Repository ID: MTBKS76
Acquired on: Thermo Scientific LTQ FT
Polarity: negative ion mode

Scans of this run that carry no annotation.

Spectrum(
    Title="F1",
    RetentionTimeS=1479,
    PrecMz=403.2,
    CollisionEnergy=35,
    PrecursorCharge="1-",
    productMz=[241.1, 242.0, 197.0, 343.0],
    I=[100, 11, 10, 3]
)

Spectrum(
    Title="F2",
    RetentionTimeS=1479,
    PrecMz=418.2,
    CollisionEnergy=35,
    productMz=[348.9, 350.8, 257.0, 350.0, 400.1, 305.1, 207.0, 208.0, 373.0, 209.1],
    I=[100, 60, 45, 20, 17, 15, 11, 11, 7, 7]
)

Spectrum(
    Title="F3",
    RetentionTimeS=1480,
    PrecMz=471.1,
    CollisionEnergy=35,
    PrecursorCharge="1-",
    productMz=[262.9, 402.9, 425.1, 424.4, 264.1, 306.0, 305.0, 404.0, 426.1, 427.0],
    I=[100, 19, 15, 14, 9, 7, 6, 5, 3, 2]
)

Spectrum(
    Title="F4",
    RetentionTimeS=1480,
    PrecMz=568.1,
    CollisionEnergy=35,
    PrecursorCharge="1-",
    productMz=[347.8, 304.0, 207.0, 521.8, 520.9, 500.9, 500.3, 324.9, 498.4, 218.9],
    I=[100, 21, 21, 11, 11, 10, 5, 4, 4, 4]
)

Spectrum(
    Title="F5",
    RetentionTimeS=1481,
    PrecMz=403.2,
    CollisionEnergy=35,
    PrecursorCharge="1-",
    productMz=[241.0, 242.1, 197.1, 343.1, 313.0, 357.0],
    I=[100, 10, 7, 3, 2, 2]
)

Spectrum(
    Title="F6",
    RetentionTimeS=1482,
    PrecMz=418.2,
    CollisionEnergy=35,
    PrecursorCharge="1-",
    productMz=[348.8, 257.0, 350.9, 400.1, 349.9, 305.1, 208.1, 306.0, 207.1, 370.9],
    I=[100, 65, 59, 16, 16, 15, 14, 7, 6, 5]
)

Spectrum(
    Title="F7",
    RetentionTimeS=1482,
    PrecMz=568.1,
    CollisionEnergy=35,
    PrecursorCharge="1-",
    productMz=[347.8, 207.0, 500.9, 304.1, 521.2, 520.5, 522.0, 523.0, 498.7, 325.0],
    I=[100, 21, 15, 15, 10, 9, 6, 6, 6, 5]
)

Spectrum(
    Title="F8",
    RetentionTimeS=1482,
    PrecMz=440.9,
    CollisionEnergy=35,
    productMz=[218.9, 220.9, 372.6, 219.9, 160.9, 394.9, 288.8, 286.8, 394.0, 162.8],
    I=[100, 93, 29, 16, 12, 10, 10, 9, 9, 9]
)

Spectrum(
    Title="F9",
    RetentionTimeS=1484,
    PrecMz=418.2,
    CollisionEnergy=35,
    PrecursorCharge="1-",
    productMz=[348.9, 257.0, 350.9, 349.8, 305.0, 400.2, 207.0, 208.1, 306.1, 209.0],
    I=[100, 96, 56, 19, 15, 14, 10, 10, 5, 5]
)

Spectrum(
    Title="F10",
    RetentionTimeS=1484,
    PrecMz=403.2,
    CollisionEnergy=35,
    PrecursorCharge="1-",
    productMz=[241.0, 242.0, 197.0, 356.9, 343.1, 334.0, 358.0, 334.9, 223.0, 385.0],
    I=[100, 15, 13, 9, 6, 2, 2, 2, 2, 2]
)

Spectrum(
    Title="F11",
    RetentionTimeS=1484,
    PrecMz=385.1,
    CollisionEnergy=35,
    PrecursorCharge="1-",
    productMz=[295.0, 265.0, 325.0, 347.9, 223.0, 296.1, 266.1, 325.9, 326.9, 316.9],
    I=[100, 96, 60, 28, 16, 14, 10, 8, 7, 6]
)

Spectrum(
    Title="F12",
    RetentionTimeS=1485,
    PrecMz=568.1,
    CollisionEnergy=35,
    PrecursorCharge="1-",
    productMz=[347.9, 304.1, 207.0, 521.0, 521.9, 500.9, 522.9, 498.8, 509.0, 524.0],
    I=[100, 18, 17, 12, 12, 7, 7, 5, 5, 4]
)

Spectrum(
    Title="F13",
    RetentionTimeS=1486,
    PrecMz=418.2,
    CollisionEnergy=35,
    productMz=[348.9, 257.1, 350.8, 400.1, 305.0, 208.0, 349.9, 207.0, 306.1, 256.2],
    I=[100, 86, 58, 21, 17, 15, 11, 9, 6, 5]
)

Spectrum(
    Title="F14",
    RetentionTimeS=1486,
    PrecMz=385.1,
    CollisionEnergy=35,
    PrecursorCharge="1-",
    productMz=[295.0, 265.0, 325.0, 347.8, 223.0, 296.1, 326.0, 266.0, 277.0, 348.9],
    I=[100, 77, 62, 25, 15, 13, 9, 9, 6, 5]
)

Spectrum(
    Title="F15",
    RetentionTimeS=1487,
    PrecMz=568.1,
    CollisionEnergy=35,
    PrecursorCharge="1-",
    productMz=[347.8, 206.9, 304.0, 520.8, 521.8, 500.5, 219.0, 498.4, 508.9, 348.9],
    I=[100, 21, 17, 16, 10, 8, 4, 4, 3, 3]
)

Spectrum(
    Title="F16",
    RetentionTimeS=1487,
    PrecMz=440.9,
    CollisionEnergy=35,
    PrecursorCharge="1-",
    productMz=[218.8, 220.9, 372.7, 219.8, 161.0, 286.9, 394.9, 162.9, 289.0, 393.1],
    I=[100, 85, 20, 13, 12, 12, 11, 10, 8, 6]
)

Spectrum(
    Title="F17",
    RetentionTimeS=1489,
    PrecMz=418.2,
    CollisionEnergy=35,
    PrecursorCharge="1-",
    productMz=[348.9, 257.0, 350.8, 400.1, 305.1, 208.0, 350.0, 206.9, 401.1, 306.2],
    I=[100, 70, 56, 22, 19, 14, 13, 8, 7, 6]
)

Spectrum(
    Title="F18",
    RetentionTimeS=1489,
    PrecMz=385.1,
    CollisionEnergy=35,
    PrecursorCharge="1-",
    productMz=[295.0, 265.0, 325.0, 347.8, 223.1, 296.0, 326.0, 367.1, 266.1, 277.2],
    I=[100, 82, 67, 20, 12, 10, 7, 7, 5, 5]
)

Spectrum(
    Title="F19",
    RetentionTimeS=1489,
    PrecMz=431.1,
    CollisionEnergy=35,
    productMz=[385.0, 386.0, 179.0, 363.6, 362.7, 347.9],
    I=[100, 17, 5, 4, 3, 2]
)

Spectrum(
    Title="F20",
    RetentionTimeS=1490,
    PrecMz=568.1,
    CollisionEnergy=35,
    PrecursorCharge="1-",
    productMz=[347.9, 521.8, 304.1, 206.9, 520.9, 523.1, 500.8, 520.3, 349.1, 220.9],
    I=[100, 17, 17, 16, 12, 7, 6, 6, 5, 4]
)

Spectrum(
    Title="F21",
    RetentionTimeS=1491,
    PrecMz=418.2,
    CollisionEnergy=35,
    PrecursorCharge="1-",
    productMz=[348.8, 350.9, 257.1, 400.2, 349.9, 305.1, 208.1, 207.1, 306.0, 401.2],
    I=[100, 61, 40, 21, 18, 15, 12, 10, 7, 6]
)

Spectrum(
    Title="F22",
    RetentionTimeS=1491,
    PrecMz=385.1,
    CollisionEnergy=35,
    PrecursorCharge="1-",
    productMz=[295.1, 265.0, 325.0, 347.8, 223.0, 296.2, 266.1, 326.0, 366.9, 348.9],
    I=[100, 94, 67, 21, 17, 9, 7, 7, 6, 6]
)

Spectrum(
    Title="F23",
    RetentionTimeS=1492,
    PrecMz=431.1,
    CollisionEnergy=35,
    productMz=[385.0, 386.1, 178.9, 347.8, 362.9],
    I=[100, 19, 4, 4, 3]
)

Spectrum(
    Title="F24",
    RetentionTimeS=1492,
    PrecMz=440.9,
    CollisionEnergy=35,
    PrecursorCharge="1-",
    productMz=[218.9, 220.8, 371.0, 219.9, 372.8, 278.2, 286.9, 160.8, 393.0, 395.0],
    I=[100, 75, 17, 16, 13, 13, 11, 11, 10, 9]
)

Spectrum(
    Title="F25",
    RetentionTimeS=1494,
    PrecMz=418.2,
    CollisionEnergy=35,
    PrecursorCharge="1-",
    productMz=[348.8, 350.9, 400.2, 305.0, 257.1, 349.8, 207.0, 306.1, 208.0, 256.1],
    I=[100, 61, 30, 20, 18, 14, 9, 9, 8, 7]
)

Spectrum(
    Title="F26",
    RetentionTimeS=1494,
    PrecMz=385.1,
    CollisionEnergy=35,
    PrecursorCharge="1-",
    productMz=[295.0, 265.0, 325.0, 347.9, 223.0, 296.1, 266.1, 367.0, 326.0, 247.0],
    I=[100, 77, 62, 29, 19, 8, 7, 7, 6, 6]
)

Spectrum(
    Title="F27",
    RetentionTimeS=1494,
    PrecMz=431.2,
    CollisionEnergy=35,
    productMz=[385.0, 386.0, 178.9, 386.9, 347.9, 362.9],
    I=[100, 19, 6, 3, 3, 2]
)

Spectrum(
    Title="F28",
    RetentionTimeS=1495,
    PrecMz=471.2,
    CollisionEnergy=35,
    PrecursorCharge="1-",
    productMz=[424.4, 306.1, 220.7, 402.8, 428.1, 426.3, 305.1, 425.3, 451.1, 427.1],
    I=[100, 60, 52, 51, 38, 37, 25, 25, 24, 23]
)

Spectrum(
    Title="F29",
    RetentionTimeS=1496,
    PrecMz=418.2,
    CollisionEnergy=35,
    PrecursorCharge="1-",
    productMz=[348.8, 351.0, 400.2, 350.1, 305.1, 208.0, 206.9, 257.0, 401.1, 256.1],
    I=[100, 56, 33, 19, 12, 12, 11, 10, 8, 6]
)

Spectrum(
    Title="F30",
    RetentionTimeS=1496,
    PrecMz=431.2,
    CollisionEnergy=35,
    productMz=[385.0, 386.0, 179.0, 363.8, 347.9, 362.8],
    I=[100, 20, 4, 4, 4, 2]
)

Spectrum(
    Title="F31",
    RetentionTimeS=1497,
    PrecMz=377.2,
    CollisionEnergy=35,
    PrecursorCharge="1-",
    productMz=[331.0, 332.0, 332.9, 179.0, 333.8, 300.0, 320.8, 308.9, 345.1, 360.2],
    I=[100, 40, 25, 12, 12, 6, 4, 4, 3, 3]
)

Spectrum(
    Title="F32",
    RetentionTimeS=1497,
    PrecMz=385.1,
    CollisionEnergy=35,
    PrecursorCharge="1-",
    productMz=[295.0, 265.0, 325.0, 347.8, 223.1, 366.8, 348.9, 296.1, 316.9, 325.9],
    I=[100, 88, 64, 54, 14, 12, 11, 10, 10, 9]
)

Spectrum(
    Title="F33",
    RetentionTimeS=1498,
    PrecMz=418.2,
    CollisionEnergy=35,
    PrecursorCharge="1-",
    productMz=[348.8, 350.8, 400.2, 305.1, 349.8, 208.0, 372.8, 207.0, 401.3, 303.0],
    I=[100, 67, 40, 20, 15, 10, 10, 9, 7, 6]
)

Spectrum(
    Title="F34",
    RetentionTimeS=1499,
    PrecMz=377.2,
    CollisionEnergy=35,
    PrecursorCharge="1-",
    productMz=[330.9, 332.0, 332.8, 179.0, 333.9, 358.7, 318.9, 300.2, 309.2, 320.8],
    I=[100, 27, 16, 11, 6, 4, 3, 3, 3, 2]
)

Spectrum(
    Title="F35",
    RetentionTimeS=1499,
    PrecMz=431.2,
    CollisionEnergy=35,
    productMz=[385.0, 386.1, 178.9, 347.9],
    I=[100, 21, 6, 3]
)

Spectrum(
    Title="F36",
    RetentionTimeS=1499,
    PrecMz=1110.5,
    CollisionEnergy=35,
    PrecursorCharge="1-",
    productMz=[1064.3, 1063.7],
    I=[100, 4]
)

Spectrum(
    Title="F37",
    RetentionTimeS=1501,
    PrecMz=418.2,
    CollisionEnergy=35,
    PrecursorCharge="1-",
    productMz=[348.9, 350.9, 400.2, 305.1, 349.9, 207.0, 256.1, 208.1, 303.2, 306.1],
    I=[100, 51, 35, 17, 15, 11, 11, 10, 7, 7]
)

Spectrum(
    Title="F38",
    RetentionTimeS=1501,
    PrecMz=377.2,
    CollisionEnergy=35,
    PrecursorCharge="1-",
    productMz=[331.0, 331.9, 332.9, 179.0, 333.9, 160.9, 308.8, 307.9, 142.9, 318.0],
    I=[100, 19, 14, 14, 5, 4, 4, 3, 2, 2]
)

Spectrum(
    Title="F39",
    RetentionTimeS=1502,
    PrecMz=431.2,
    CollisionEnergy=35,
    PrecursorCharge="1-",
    productMz=[385.1, 386.1, 178.9, 347.9],
    I=[100, 18, 6, 3]
)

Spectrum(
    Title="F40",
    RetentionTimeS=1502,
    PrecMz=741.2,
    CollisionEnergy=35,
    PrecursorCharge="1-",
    productMz=[300.0, 609.1, 300.9, 591.1, 610.1, 343.1, 694.9, 475.0, 302.1, 722.9],
    I=[100, 88, 60, 40, 23, 21, 16, 16, 16, 15]
)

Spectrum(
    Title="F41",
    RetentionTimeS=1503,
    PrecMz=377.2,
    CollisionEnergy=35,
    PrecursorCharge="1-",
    productMz=[331.0, 332.0, 178.9, 332.8, 300.2, 161.0, 143.1, 341.1, 318.8],
    I=[100, 19, 10, 9, 3, 3, 2, 2, 2]
)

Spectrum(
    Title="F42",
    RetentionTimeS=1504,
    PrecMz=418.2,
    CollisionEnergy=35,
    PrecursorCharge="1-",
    productMz=[348.8, 350.9, 400.1, 349.9, 305.0, 207.1, 208.1, 401.1, 256.2, 372.7],
    I=[100, 57, 38, 24, 15, 14, 12, 12, 5, 5]
)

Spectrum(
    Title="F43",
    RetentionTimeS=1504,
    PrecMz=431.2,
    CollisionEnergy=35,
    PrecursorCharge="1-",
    productMz=[385.1, 386.0, 179.0, 347.8, 362.8, 364.0],
    I=[100, 21, 4, 3, 2, 2]
)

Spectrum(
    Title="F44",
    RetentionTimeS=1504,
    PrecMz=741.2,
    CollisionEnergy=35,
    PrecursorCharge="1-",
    productMz=[300.0, 609.1, 301.0, 591.0, 475.0, 271.0, 694.7, 610.1, 343.1, 723.0],
    I=[100, 73, 50, 35, 26, 23, 22, 19, 16, 15]
)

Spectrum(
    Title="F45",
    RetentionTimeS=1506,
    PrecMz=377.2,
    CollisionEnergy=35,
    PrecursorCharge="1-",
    productMz=[331.0, 331.9, 179.0, 332.9, 118.8, 358.9, 321.0],
    I=[100, 16, 13, 11, 3, 3, 2]
)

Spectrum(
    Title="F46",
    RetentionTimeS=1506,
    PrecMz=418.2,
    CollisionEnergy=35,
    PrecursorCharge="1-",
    productMz=[348.9, 350.9, 400.1, 305.0, 401.2, 207.0, 350.0, 208.0, 256.1, 209.1],
    I=[100, 48, 30, 14, 12, 11, 11, 8, 7, 6]
)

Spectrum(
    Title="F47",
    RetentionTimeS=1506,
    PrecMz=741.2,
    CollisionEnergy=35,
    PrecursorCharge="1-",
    productMz=[609.1, 300.1, 301.0, 591.1, 475.1, 271.0, 343.1, 299.4, 694.6, 610.1],
    I=[100, 83, 64, 46, 34, 30, 23, 22, 21, 17]
)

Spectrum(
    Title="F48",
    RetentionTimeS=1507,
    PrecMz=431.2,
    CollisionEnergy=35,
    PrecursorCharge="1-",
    productMz=[385.1, 386.0, 347.9, 363.8, 362.9, 413.0, 347.0, 178.9, 207.0],
    I=[100, 23, 5, 5, 4, 3, 3, 2, 2]
)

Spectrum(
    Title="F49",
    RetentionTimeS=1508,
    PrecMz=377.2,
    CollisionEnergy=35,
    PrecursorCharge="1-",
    productMz=[331.0, 332.0, 332.8, 179.0, 333.9],
    I=[100, 17, 9, 9, 2]
)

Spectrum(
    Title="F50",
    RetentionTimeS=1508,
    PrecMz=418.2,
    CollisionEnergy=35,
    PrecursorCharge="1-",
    productMz=[348.8, 350.9, 400.2, 305.0, 349.8, 208.1, 256.0, 207.1, 372.9, 306.0],
    I=[100, 53, 39, 20, 13, 11, 9, 8, 8, 7]
)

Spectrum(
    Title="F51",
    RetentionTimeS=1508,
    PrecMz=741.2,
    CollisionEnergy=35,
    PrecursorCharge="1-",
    productMz=[300.0, 609.1, 300.9, 591.0, 475.0, 610.1, 723.0, 694.7, 271.1, 343.1],
    I=[100, 81, 54, 41, 22, 22, 19, 17, 14, 13]
)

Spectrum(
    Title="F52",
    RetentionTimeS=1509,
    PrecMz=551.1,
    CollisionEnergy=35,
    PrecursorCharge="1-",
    productMz=[218.9, 505.9, 161.0, 504.2, 506.8, 505.0, 481.9, 483.8, 503.2, 532.4],
    I=[100, 19, 15, 8, 8, 6, 5, 5, 5, 4]
)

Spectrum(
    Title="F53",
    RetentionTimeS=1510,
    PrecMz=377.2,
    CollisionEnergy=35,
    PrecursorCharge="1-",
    productMz=[331.0, 332.1, 332.9, 178.9, 307.9],
    I=[100, 16, 7, 7, 4]
)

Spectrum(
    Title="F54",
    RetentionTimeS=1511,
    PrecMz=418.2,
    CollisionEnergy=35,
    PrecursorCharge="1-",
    productMz=[348.9, 350.8, 400.1, 305.0, 349.8, 207.0, 207.9, 304.0, 256.2, 401.1],
    I=[100, 47, 36, 21, 17, 12, 9, 6, 6, 5]
)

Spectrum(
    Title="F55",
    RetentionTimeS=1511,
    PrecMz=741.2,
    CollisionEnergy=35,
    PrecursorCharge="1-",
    productMz=[300.0, 609.1, 301.1, 591.1, 475.0, 271.0, 343.1, 610.1, 592.1, 694.6],
    I=[100, 77, 50, 42, 29, 25, 19, 18, 18, 17]
)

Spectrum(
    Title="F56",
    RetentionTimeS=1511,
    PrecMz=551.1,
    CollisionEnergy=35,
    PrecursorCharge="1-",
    productMz=[218.9, 505.9, 505.0, 160.9, 506.9, 503.9, 483.5, 416.0, 481.7, 482.6],
    I=[100, 20, 19, 13, 9, 7, 7, 5, 4, 4]
)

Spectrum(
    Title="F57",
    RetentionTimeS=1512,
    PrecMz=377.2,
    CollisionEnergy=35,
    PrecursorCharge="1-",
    productMz=[331.0, 331.9, 332.8, 178.8, 333.9, 161.0],
    I=[100, 17, 13, 8, 3, 3]
)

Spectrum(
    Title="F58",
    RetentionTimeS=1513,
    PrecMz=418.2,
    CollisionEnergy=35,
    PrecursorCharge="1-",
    productMz=[348.8, 350.7, 400.2, 305.1, 208.1, 349.9, 207.0, 256.2, 306.3, 401.1],
    I=[100, 53, 23, 20, 13, 13, 8, 8, 7, 6]
)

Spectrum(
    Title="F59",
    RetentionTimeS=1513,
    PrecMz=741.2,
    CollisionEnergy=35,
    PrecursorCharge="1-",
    productMz=[300.0, 609.1, 301.1, 591.1, 610.1, 475.1, 271.1, 343.0, 723.1, 592.1],
    I=[100, 80, 56, 45, 22, 21, 19, 17, 17, 10]
)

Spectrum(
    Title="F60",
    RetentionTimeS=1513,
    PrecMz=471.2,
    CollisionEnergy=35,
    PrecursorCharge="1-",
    productMz=[424.6, 220.9, 423.7, 306.2, 425.9, 402.8, 426.9, 401.8, 263.1, 357.2],
    I=[100, 63, 39, 35, 31, 29, 17, 9, 8, 8]
)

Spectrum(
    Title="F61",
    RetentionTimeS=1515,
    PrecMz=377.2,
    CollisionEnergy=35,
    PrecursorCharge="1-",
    productMz=[331.0, 332.0, 332.8, 178.9, 333.8, 345.0, 320.8, 160.9, 359.0],
    I=[100, 14, 12, 6, 3, 3, 3, 2, 2]
)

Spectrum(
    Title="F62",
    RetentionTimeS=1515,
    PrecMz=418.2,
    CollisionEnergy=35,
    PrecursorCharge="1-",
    productMz=[348.9, 350.9, 400.1, 305.2, 350.0, 207.0, 208.0, 306.0, 209.0, 401.1],
    I=[100, 59, 23, 14, 14, 12, 10, 10, 9, 8]
)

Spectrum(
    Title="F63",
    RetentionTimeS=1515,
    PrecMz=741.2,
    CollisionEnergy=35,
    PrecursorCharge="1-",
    productMz=[609.0, 300.0, 301.0, 591.2, 271.0, 610.0, 475.1, 343.0, 723.1, 592.2],
    I=[100, 97, 61, 38, 23, 21, 19, 16, 15, 10]
)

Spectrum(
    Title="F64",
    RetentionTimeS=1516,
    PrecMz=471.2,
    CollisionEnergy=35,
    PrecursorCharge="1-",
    productMz=[424.1, 424.9, 402.8, 220.9, 306.1, 425.8, 401.8, 379.9, 305.4, 452.3],
    I=[100, 71, 43, 32, 30, 30, 24, 23, 23, 22]
)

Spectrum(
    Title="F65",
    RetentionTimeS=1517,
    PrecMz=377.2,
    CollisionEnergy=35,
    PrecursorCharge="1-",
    productMz=[331.0, 332.0, 332.9, 334.0, 345.0, 318.8, 300.1, 179.0, 346.1, 308.3],
    I=[100, 25, 18, 6, 5, 5, 4, 4, 3, 3]
)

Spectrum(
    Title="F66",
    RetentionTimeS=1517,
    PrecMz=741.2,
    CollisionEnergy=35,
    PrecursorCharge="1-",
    productMz=[300.0, 609.0, 301.0, 591.0, 474.9, 610.1, 271.0, 343.0, 592.1, 255.1],
    I=[100, 91, 61, 44, 29, 25, 25, 18, 17, 12]
)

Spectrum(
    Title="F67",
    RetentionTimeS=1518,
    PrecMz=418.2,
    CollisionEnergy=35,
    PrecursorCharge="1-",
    productMz=[348.8, 350.9, 400.2, 349.9, 305.0, 208.1, 207.1, 306.1, 304.2, 256.2],
    I=[100, 63, 25, 18, 17, 15, 8, 7, 6, 6]
)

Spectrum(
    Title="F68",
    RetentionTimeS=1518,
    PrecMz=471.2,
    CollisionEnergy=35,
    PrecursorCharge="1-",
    productMz=[425.0, 424.2, 221.0, 402.8, 306.1, 426.9, 426.0, 423.6, 401.7, 379.9],
    I=[100, 64, 38, 33, 25, 22, 17, 16, 13, 12]
)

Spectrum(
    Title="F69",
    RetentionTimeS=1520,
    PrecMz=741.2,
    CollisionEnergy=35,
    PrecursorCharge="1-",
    productMz=[300.0, 609.0, 301.0, 591.1, 610.1, 271.0, 474.9, 343.1, 255.0, 723.0],
    I=[100, 82, 49, 43, 24, 20, 20, 19, 13, 12]
)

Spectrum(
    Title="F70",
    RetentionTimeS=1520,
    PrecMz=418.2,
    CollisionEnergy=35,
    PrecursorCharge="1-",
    productMz=[348.8, 350.9, 304.8, 349.9, 400.1, 208.1, 207.0, 370.7, 306.0, 209.0],
    I=[100, 66, 22, 20, 16, 11, 9, 7, 6, 5]
)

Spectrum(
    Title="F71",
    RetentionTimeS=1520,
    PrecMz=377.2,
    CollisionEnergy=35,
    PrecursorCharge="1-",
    productMz=[331.0, 332.7, 331.9, 333.8, 345.0, 300.2, 330.3, 320.8, 310.1, 319.0],
    I=[100, 58, 41, 27, 20, 11, 9, 9, 9, 7]
)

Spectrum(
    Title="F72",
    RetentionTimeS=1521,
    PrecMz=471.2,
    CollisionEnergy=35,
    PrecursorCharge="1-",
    productMz=[424.3, 425.0, 220.8, 426.9, 425.9, 403.0, 305.0, 402.0, 306.0, 428.0],
    I=[100, 77, 56, 52, 39, 24, 19, 17, 17, 17]
)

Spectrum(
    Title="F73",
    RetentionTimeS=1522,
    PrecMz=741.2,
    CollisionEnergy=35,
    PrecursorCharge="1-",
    productMz=[300.0, 609.0, 301.1, 591.1, 610.1, 475.0, 270.9, 723.2, 343.1, 465.1],
    I=[100, 83, 65, 45, 24, 22, 22, 17, 15, 11]
)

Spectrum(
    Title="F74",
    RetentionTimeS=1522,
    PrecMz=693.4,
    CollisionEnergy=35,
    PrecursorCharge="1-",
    productMz=[529.3, 530.3, 571.3, 572.2, 407.3, 599.2, 531.4, 675.2, 583.4, 365.2],
    I=[100, 33, 21, 8, 6, 5, 4, 3, 3, 2]
)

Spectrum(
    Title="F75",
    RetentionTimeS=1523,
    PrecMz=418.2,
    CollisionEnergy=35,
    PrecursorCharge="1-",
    productMz=[348.9, 350.8, 400.2, 349.9, 305.0, 208.0, 207.0, 306.0, 370.8, 209.0],
    I=[100, 52, 16, 15, 13, 10, 7, 6, 6, 6]
)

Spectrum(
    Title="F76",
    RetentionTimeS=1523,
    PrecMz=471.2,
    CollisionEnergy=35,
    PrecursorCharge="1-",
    productMz=[424.9, 424.1, 220.8, 425.9, 263.0, 426.7, 412.3, 402.9, 451.9, 282.9],
    I=[100, 56, 31, 29, 24, 19, 18, 16, 13, 11]
)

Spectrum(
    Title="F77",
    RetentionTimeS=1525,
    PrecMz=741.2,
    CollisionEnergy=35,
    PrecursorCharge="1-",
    productMz=[609.0, 300.0, 301.1, 591.1, 610.0, 475.1, 271.0, 343.0, 592.0, 255.0],
    I=[100, 96, 64, 51, 30, 22, 22, 17, 13, 12]
)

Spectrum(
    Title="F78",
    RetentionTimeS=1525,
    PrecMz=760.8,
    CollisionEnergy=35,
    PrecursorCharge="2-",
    productMz=[737.6, 714.8],
    I=[100, 39]
)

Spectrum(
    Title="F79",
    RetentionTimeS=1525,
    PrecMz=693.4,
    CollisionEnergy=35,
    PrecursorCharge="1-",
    productMz=[529.3, 530.3, 571.2, 572.3, 407.3, 531.4, 599.2, 583.4, 555.3, 365.3],
    I=[100, 30, 22, 7, 4, 4, 4, 3, 2, 2]
)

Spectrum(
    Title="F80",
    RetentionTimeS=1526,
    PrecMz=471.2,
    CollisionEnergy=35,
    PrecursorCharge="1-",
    productMz=[424.9, 220.9, 402.8, 423.9, 306.2, 427.1, 425.8, 412.8, 262.2, 407.2],
    I=[100, 54, 32, 30, 23, 22, 18, 11, 11, 10]
)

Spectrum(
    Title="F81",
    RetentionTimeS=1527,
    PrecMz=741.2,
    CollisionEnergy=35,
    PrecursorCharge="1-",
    productMz=[300.0, 609.0, 301.0, 591.0, 342.9, 271.0, 475.1, 610.0, 547.0, 723.1],
    I=[100, 99, 57, 47, 25, 25, 23, 19, 14, 12]
)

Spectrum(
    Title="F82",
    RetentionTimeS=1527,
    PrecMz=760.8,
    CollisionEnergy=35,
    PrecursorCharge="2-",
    productMz=[737.6, 714.7],
    I=[100, 36]
)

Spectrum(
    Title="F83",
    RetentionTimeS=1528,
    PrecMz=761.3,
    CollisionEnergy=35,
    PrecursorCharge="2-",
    productMz=[737.7, 714.6, 715.3, 738.6],
    I=[100, 23, 17, 5]
)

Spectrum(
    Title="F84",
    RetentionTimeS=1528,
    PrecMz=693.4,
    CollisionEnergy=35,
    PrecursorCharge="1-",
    productMz=[529.3, 530.3, 571.3, 572.3, 531.4, 407.3, 583.3, 365.3, 599.3, 555.2],
    I=[100, 29, 22, 8, 5, 5, 4, 4, 3, 3]
)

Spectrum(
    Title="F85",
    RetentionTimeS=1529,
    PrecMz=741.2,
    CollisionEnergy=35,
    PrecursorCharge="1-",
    productMz=[300.0, 609.0, 301.0, 591.0, 610.1, 475.0, 343.0, 271.1, 592.2, 723.0],
    I=[100, 84, 62, 48, 24, 21, 19, 17, 15, 11]
)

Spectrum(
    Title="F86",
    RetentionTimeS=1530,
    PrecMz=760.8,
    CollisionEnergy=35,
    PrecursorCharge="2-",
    productMz=[737.6, 714.8],
    I=[100, 36]
)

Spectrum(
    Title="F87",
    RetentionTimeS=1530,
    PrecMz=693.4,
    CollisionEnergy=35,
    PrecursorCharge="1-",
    productMz=[529.2, 530.3, 571.3, 572.3, 531.4, 583.3, 407.2, 365.3, 599.3, 555.2],
    I=[100, 33, 24, 8, 5, 5, 4, 3, 3, 3]
)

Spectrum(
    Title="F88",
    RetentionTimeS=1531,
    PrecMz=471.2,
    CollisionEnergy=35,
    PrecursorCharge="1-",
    productMz=[425.1, 221.0, 306.1, 423.8, 426.0, 427.1, 403.0, 380.1, 428.0, 424.5],
    I=[100, 42, 21, 21, 20, 19, 15, 11, 10, 7]
)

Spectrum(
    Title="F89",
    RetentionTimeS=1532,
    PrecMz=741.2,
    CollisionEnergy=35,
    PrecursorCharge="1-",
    productMz=[300.0, 609.0, 301.1, 591.1, 610.0, 475.0, 299.3, 271.0, 343.1, 723.0],
    I=[100, 97, 73, 52, 23, 23, 21, 19, 17, 15]
)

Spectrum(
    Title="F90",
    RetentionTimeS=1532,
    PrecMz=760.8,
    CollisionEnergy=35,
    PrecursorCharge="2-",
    productMz=[737.6, 714.8],
    I=[100, 42]
)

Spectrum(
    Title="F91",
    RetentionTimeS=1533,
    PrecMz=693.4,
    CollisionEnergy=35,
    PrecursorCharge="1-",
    productMz=[529.3, 530.2, 571.2, 572.2, 407.1, 531.3, 365.2, 583.2, 555.2],
    I=[100, 31, 22, 8, 4, 4, 4, 3, 2]
)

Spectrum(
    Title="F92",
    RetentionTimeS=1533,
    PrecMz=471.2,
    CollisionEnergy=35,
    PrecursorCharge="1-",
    productMz=[425.0, 220.8, 306.2, 425.8, 426.9, 424.1, 401.8, 160.9, 402.8, 412.9],
    I=[100, 36, 35, 24, 16, 14, 13, 11, 11, 11]
)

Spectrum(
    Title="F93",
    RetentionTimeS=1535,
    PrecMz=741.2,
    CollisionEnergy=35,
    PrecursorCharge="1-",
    productMz=[300.0, 609.1, 301.0, 591.1, 610.0, 271.0, 475.1, 342.9, 723.0, 299.3],
    I=[100, 99, 76, 55, 31, 25, 24, 21, 14, 13]
)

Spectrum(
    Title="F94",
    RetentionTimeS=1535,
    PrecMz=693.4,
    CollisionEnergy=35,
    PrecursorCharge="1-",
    productMz=[529.3, 530.2, 571.2, 572.3, 407.2, 531.3, 365.3, 583.3, 599.2, 555.4],
    I=[100, 29, 20, 6, 6, 3, 3, 3, 2, 2]
)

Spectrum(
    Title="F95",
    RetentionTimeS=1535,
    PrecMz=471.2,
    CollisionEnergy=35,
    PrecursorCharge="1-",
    productMz=[425.0, 306.1, 220.8, 426.0, 403.0, 426.8, 412.9, 160.8, 423.8, 402.1],
    I=[100, 43, 41, 14, 12, 9, 8, 7, 7, 6]
)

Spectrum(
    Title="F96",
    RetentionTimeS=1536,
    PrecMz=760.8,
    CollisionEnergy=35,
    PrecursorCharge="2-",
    productMz=[737.6, 714.8, 736.8],
    I=[100, 39, 5]
)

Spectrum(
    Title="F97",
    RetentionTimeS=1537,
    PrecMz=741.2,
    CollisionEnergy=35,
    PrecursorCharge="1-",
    productMz=[609.0, 300.0, 301.0, 591.0, 610.0, 271.0, 475.0, 343.0, 255.0, 723.1],
    I=[100, 98, 61, 46, 24, 23, 20, 16, 14, 11]
)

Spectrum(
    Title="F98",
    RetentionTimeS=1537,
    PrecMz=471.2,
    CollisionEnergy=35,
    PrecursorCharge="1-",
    productMz=[425.0, 220.9, 306.2, 426.8, 425.9, 424.0, 307.2, 402.8, 412.9, 380.0],
    I=[100, 50, 29, 24, 20, 17, 11, 11, 7, 7]
)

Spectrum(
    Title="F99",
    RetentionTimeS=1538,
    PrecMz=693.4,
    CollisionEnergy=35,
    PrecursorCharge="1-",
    productMz=[529.3, 530.3, 571.3, 572.3, 407.3, 583.3, 365.3, 555.3, 599.3, 531.4],
    I=[100, 27, 23, 8, 4, 4, 4, 3, 3, 3]
)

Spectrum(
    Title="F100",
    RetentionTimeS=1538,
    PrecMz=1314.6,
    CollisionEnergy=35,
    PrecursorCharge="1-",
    productMz=[1268.3, 1266.4, 1267.5],
    I=[100, 27, 22]
)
